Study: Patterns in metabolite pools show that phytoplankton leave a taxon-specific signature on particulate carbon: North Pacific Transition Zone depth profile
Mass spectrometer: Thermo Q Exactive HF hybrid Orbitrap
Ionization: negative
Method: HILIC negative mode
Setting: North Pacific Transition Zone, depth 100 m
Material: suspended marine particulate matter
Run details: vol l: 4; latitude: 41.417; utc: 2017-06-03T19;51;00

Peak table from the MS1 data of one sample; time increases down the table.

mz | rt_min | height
151.039 | 13.43 | 1.0e5
61.036 | 13.45 | 2.7e5
101.023 | 13.45 | 2.7e5
61.004 | 13.45 | 1.7e5
192.998 | 13.46 | 1.4e5
61.009 | 13.46 | 1.3e5
227.563 | 13.48 | 2.0e5
148.051 | 13.48 | 1.3e5
227.560 | 13.49 | 2.2e5
118.903 | 13.51 | 1.3e5
256.237 | 13.51 | 7.6e4
60.974 | 13.55 | 1.6e5
144.975 | 13.55 | 1.1e5
123.055 | 13.57 | 1.3e5
105.045 | 13.58 | 1.9e5
130.040 | 13.58 | 1.4e5
227.564 | 13.58 | 1.3e5
82.040 | 13.58 | 1.1e5
216.830 | 13.60 | 1.3e5
157.015 | 13.60 | 1.1e5
143.071 | 13.60 | 9.5e4
186.078 | 13.62 | 1.1e5
173.828 | 13.62 | 7.9e4
61.027 | 13.68 | 3.2e5
157.051 | 13.68 | 1.8e5
132.056 | 13.71 | 4.8e5
60.980 | 13.71 | 1.8e5
150.067 | 13.71 | 1.4e5
98.024 | 13.71 | 1.2e5
148.051 | 13.72 | 2.2e5
92.024 | 13.72 | 2.1e5
171.067 | 13.72 | 2.0e5
133.051 | 13.72 | 1.4e5
163.062 | 13.72 | 1.1e5
248.055 | 13.72 | 9.6e4
110.035 | 13.72 | 9.0e4
145.051 | 13.74 | 3.6e5
91.029 | 13.74 | 3.0e5
312.012 | 13.74 | 1.1e5
88.003 | 13.75 | 1.3e5
256.237 | 13.75 | 1.3e5
328.880 | 13.75 | 1.2e5
250.037 | 13.75 | 9.5e4
137.035 | 13.77 | 7.5e4
199.170 | 13.79 | 1.3e5
81.045 | 13.79 | 1.3e5
188.939 | 13.80 | 1.2e5
216.831 | 13.82 | 1.6e5
133.013 | 13.83 | 3.2e5
158.008 | 13.83 | 1.0e5
225.796 | 13.85 | 2.5e5
61.002 | 13.86 | 3.1e5
87.008 | 13.86 | 2.4e5
61.009 | 13.86 | 1.8e5
103.003 | 13.88 | 2.4e5
237.125 | 13.88 | 1.1e5
100.970 | 13.88 | 1.0e5
223.798 | 13.89 | 2.7e5
61.018 | 13.89 | 2.4e5
157.123 | 13.91 | 3.3e5
100.985 | 13.91 | 3.0e5
61.036 | 13.91 | 2.9e5
226.054 | 13.91 | 1.1e5
94.924 | 13.92 | 1.0e5
88.003 | 13.92 | 8.1e4
132.056 | 13.96 | 4.5e5
115.003 | 13.96 | 1.4e5
213.784 | 13.96 | 1.4e5
143.071 | 13.97 | 1.0e5
156.943 | 14.00 | 3.7e5
85.028 | 14.00 | 9.7e4
80.011 | 14.02 | 1.3e5
256.891 | 14.02 | 7.5e4
61.009 | 14.05 | 2.0e5
157.015 | 14.05 | 1.6e5
199.170 | 14.05 | 1.3e5
122.967 | 14.05 | 1.1e5
350.868 | 14.05 | 1.0e5
224.013 | 14.06 | 1.1e5
61.027 | 14.08 | 3.0e5
222.915 | 14.08 | 2.9e5
60.974 | 14.08 | 2.1e5
262.908 | 14.08 | 2.0e5
64.000 | 14.08 | 1.6e5
167.057 | 14.08 | 1.4e5
227.563 | 14.09 | 2.0e5
138.019 | 14.11 | 1.3e5
143.071 | 14.11 | 9.7e4
214.833 | 14.13 | 3.9e5
98.024 | 14.13 | 1.3e5
61.017 | 14.17 | 4.0e5
61.005 | 14.17 | 1.7e5
124.051 | 14.17 | 1.1e5
118.903 | 14.17 | 9.8e4
188.939 | 14.19 | 1.2e5
144.975 | 14.20 | 1.1e5
117.018 | 14.20 | 1.1e5
61.036 | 14.22 | 3.2e5
145.051 | 14.22 | 2.8e5
162.960 | 14.22 | 2.7e5
